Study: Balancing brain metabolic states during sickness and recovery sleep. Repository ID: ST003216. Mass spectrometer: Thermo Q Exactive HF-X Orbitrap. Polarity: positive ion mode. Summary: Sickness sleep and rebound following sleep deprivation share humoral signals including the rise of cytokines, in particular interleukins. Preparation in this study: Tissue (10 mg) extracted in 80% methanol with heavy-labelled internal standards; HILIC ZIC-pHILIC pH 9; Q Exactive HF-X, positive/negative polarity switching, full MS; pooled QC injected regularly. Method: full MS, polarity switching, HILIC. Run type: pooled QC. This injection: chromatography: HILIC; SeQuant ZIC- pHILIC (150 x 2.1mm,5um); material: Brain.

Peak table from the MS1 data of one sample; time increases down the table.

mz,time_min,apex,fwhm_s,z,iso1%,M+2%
428.0361,8.93,1.6e6,9,-,-,-
245.0588,8.93,1.5e6,8,-,-,-
73.7891,8.93,1.0e6,7,-,-,-
86.0598,8.93,8.7e5,6,-,-,-
101.0601,8.93,6.2e5,7,-,-,-
83.1390,8.93,5.6e5,6,-,-,-
615.1740,8.95,5.9e6,10,1,25,-
130.0453,8.95,2.7e6,4,-,-,-
100.0215,8.95,1.5e6,10,-,-,-
524.0573,8.95,1.3e6,9,-,-,-
308.0764,8.95,1.2e6,8,-,-,-
130.0385,8.97,5.4e6,7,-,-,-
147.0642,8.97,4.6e6,7,-,-,-
131.0468,8.97,2.8e6,6,-,-,-
308.0456,8.97,2.0e6,11,-,-,-
142.0321,8.97,1.5e6,7,-,-,-
107.0701,8.97,7.8e5,4,-,-,-
76.0215,8.97,6.6e5,6,-,-,-
146.5588,8.99,1.2e6,6,-,-,-
454.1596,8.99,1.1e6,8,-,-,-
147.5964,9.01,1.6e6,8,-,-,-
112.0392,9.01,1.0e6,8,-,-,-
130.4822,9.01,7.3e5,8,-,-,-
150.0265,9.01,6.9e5,13,-,-,-
129.6195,9.01,6.7e5,8,-,-,-
358.1636,9.03,1.9e6,10,-,-,-
147.0826,9.04,4.2e6,9,-,-,-
147.0855,9.04,3.6e6,6,-,-,-
330.0725,9.04,3.2e6,19,-,-,-
152.1280,9.04,2.0e6,17,-,-,-
172.0603,9.04,7.9e5,11,-,-,-
151.1116,9.04,4.6e5,10,-,-,-
169.0582,9.06,1.7e6,9,-,-,-
148.0496,9.06,1.5e6,3,-,-,-
195.0878,9.06,7.5e5,17,-,-,-
85.0283,9.08,2.9e6,11,-,-,-
84.0508,9.08,1.5e6,10,-,-,-
127.0389,9.08,1.2e6,11,-,-,-
84.0463,9.08,1.1e6,9,-,-,-
85.0413,9.08,9.0e5,13,-,-,-
136.0636,9.08,7.7e5,8,-,-,-
131.0338,9.10,2.0e6,8,-,-,-
489.1917,9.10,8.7e5,6,-,-,-
365.1049,9.12,3.3e6,7,-,-,-
367.1494,9.12,1.9e6,9,-,-,-
295.1132,9.12,1.6e6,4,-,-,-
190.1184,9.12,1.2e6,9,-,-,-
425.0437,9.12,1.2e6,8,-,-,-
97.0284,9.12,1.1e6,10,-,-,-
100.0756,9.12,9.5e5,23,-,-,-
157.1223,9.12,5.6e5,9,-,-,-
89.0547,9.12,5.6e5,7,-,-,-
148.0655,9.14,2.9e6,4,-,-,-
170.0423,9.14,1.6e6,7,-,-,-
251.1235,9.14,9.7e5,6,-,-,-
266.1230,9.14,7.5e5,6,-,-,-
219.1740,9.14,6.4e5,10,-,-,-
391.2835,9.14,5.5e5,14,-,-,-
190.0497,9.14,3.2e5,7,-,-,-
139.1117,9.14,3.2e5,8,-,-,-
80.0494,9.16,4.9e6,10,-,-,-
128.0705,9.16,3.5e6,8,-,-,-
68.0495,9.16,3.1e6,8,-,-,-
70.0368,9.16,9.9e5,7,-,-,-
256.0924,9.16,9.5e5,6,-,-,-
73.0647,9.16,6.5e5,20,-,-,-
90.0549,9.17,4.9e6,11,-,-,-
184.0926,9.17,3.9e6,9,-,-,-
315.1578,9.17,3.2e6,9,-,-,-
82.0651,9.17,2.4e6,10,-,-,-
446.1861,9.17,2.2e6,7,-,-,-
207.1337,9.17,1.1e6,6,-,-,-
768.1213,9.17,9.9e5,9,-,-,-
158.0448,9.19,4.6e6,7,-,-,-
184.0653,9.19,1.3e6,8,-,-,-
184.0829,9.19,1.0e6,17,-,-,-
109.1012,9.19,4.4e5,102,-,-,-
184.0538,9.21,6.0e6,12,-,-,-
326.0216,9.21,3.3e6,9,-,-,-
427.1056,9.21,8.7e5,6,-,-,-
104.0898,9.21,8.5e5,10,-,-,-
491.1566,9.21,7.4e5,7,-,-,-
206.0552,9.23,1.8e6,11,-,-,-
184.0584,9.23,1.4e6,14,-,-,-
184.0647,9.23,1.2e6,12,-,-,-
184.8014,9.23,6.0e5,7,-,-,-
245.1131,9.23,5.6e5,9,-,-,-
389.9929,9.23,5.4e5,6,-,-,-
183.3489,9.23,5.0e5,4,-,-,-
124.9998,9.25,5.1e6,10,-,-,-
279.1184,9.25,4.9e6,9,-,-,-
185.0704,9.25,3.1e6,12,-,-,-
98.9842,9.25,2.7e6,7,-,-,-
86.0964,9.25,2.6e6,10,-,-,-
74.0235,9.25,2.2e6,7,-,-,-
395.1606,9.25,1.4e6,7,-,-,-
104.1068,9.25,7.1e5,13,-,-,-
123.1167,9.25,5.8e5,25,-,-,-
119.0855,9.25,5.1e5,31,-,-,-
176.0486,9.27,1.7e6,12,-,-,-
102.1277,9.27,1.7e6,74,-,-,-
265.1028,9.27,7.8e5,8,-,-,-
156.0420,9.27,7.4e5,9,-,-,-
327.2526,9.27,5.2e5,49,-,-,-
166.0263,9.27,4.9e5,7,-,-,-
129.1103,9.27,3.7e5,14,-,-,-
399.1287,9.29,2.8e6,8,-,-,-
176.0668,9.29,1.6e6,10,-,-,-
423.0744,9.29,1.6e6,9,-,-,-
176.0713,9.29,1.2e6,9,-,-,-
323.1081,9.29,8.3e5,8,-,-,-
159.0419,9.29,8.0e5,10,-,-,-
175.3778,9.29,6.6e5,4,-,-,-
355.2839,9.29,4.9e5,94,-,-,-
195.1226,9.29,3.8e5,35,-,-,-
118.0651,9.29,2.7e5,9,-,-,-
176.0612,9.30,3.8e6,10,-,-,-
138.0582,9.30,2.7e6,10,-,-,-
116.0706,9.30,1.2e6,8,-,-,-
99.0076,9.30,9.6e5,10,-,-,-
199.0405,9.30,8.5e5,10,-,-,-
320.0367,9.30,8.1e5,10,-,-,-
98.0600,9.30,7.2e5,9,-,-,-
280.1621,9.30,4.2e5,68,-,-,-
70.0288,9.32,4.1e6,10,-,-,-
144.0656,9.32,3.7e6,9,-,-,-
351.1030,9.32,3.5e6,8,1,11,-
198.0525,9.32,2.1e6,9,-,-,-
455.0641,9.32,1.7e6,7,-,-,-
193.0820,9.32,1.2e6,8,-,-,-
345.1054,9.32,9.2e5,4,-,-,-
157.0609,9.32,7.9e5,9,-,-,-
384.0079,9.32,5.7e5,6,-,-,-
427.1507,9.32,5.3e5,9,-,-,-
431.1185,9.34,5.4e6,8,1,15,-
251.0872,9.34,5.1e6,8,-,-,-
98.0236,9.34,4.7e6,11,-,-,-
83.0603,9.34,2.1e6,11,-,-,-
373.0849,9.34,1.5e6,9,-,-,-
135.0418,9.34,1.4e6,10,-,-,-
92.0464,9.34,4.7e5,9,-,-,-
294.0403,9.34,4.2e5,10,-,-,-
249.1849,9.34,3.7e5,13,-,-,-
110.0570,9.36,6.0e6,10,-,-,-
139.0552,9.36,5.4e6,10,-,-,-
238.0450,9.36,3.0e6,11,-,-,-
162.0582,9.36,1.9e6,10,-,-,-
439.1044,9.36,1.7e6,8,-,-,-
242.0593,9.36,1.1e6,8,-,-,-
285.1048,9.36,9.6e5,9,-,-,-
314.1031,9.36,9.0e5,8,-,-,-
91.0494,9.36,7.2e5,11,-,-,-
175.0714,9.36,6.6e5,9,-,-,-
111.0553,9.36,6.0e5,11,-,-,-
254.0906,9.36,3.9e5,6,-,-,-
209.1034,9.36,3.7e5,8,-,-,-
171.1128,9.38,4.9e6,20,-,-,-
184.0695,9.38,3.3e6,9,-,-,-
134.0418,9.38,3.2e6,6,-,-,-
134.0570,9.38,3.0e6,9,-,-,-
214.0111,9.38,1.7e6,11,-,-,-
176.0451,9.38,1.2e6,10,-,-,-
134.0384,9.38,7.4e5,11,-,-,-
176.7365,9.38,7.4e5,10,-,-,-
175.3782,9.38,7.0e5,7,-,-,-
114.0606,9.38,5.9e5,7,-,-,-
476.1604,9.38,4.2e5,12,-,-,-
405.0199,9.38,4.0e5,4,-,-,-
111.0440,9.38,3.7e5,10,-,-,-
110.0713,9.40,5.4e6,11,-,-,-
134.0325,9.40,3.6e6,10,-,-,-
210.0873,9.40,1.8e6,8,-,-,-
181.1084,9.40,1.0e6,6,-,-,-
275.0524,9.40,9.7e5,9,-,-,-
309.1289,9.40,9.6e5,9,-,-,-
228.1107,9.40,8.2e5,7,-,-,-
79.0430,9.40,7.6e5,9,-,-,-
150.0761,9.40,6.6e5,7,-,-,-
323.0017,9.40,3.5e5,6,-,-,-
219.0974,9.40,3.3e5,4,-,-,-
168.0437,9.41,9.6e5,8,-,-,-
252.1076,9.41,8.2e5,8,-,-,-
193.1336,9.41,5.6e5,83,-,-,-
310.0084,9.41,5.2e5,9,-,-,-
179.0486,9.41,4.5e5,25,-,-,-
105.0335,9.41,2.6e5,10,-,-,-
184.0949,9.43,1.2e6,4,-,-,-
212.0886,9.43,6.2e5,6,-,-,-
184.0874,9.43,5.1e5,13,-,-,-
330.0726,9.43,5.1e5,11,-,-,-
396.0621,9.43,4.7e5,3,-,-,-
340.0276,9.43,3.9e5,11,-,-,-
384.1145,9.45,3.0e6,9,1,16,-
335.0635,9.45,7.0e5,8,-,-,-
325.1061,9.45,5.5e5,8,-,-,-
271.1035,9.45,5.4e5,16,-,-,-
391.2838,9.45,5.0e5,62,-,-,-
559.0949,9.45,3.5e5,8,-,-,-
395.1607,9.45,3.0e5,15,-,-,-
122.0964,9.45,3.0e5,31,-,-,-
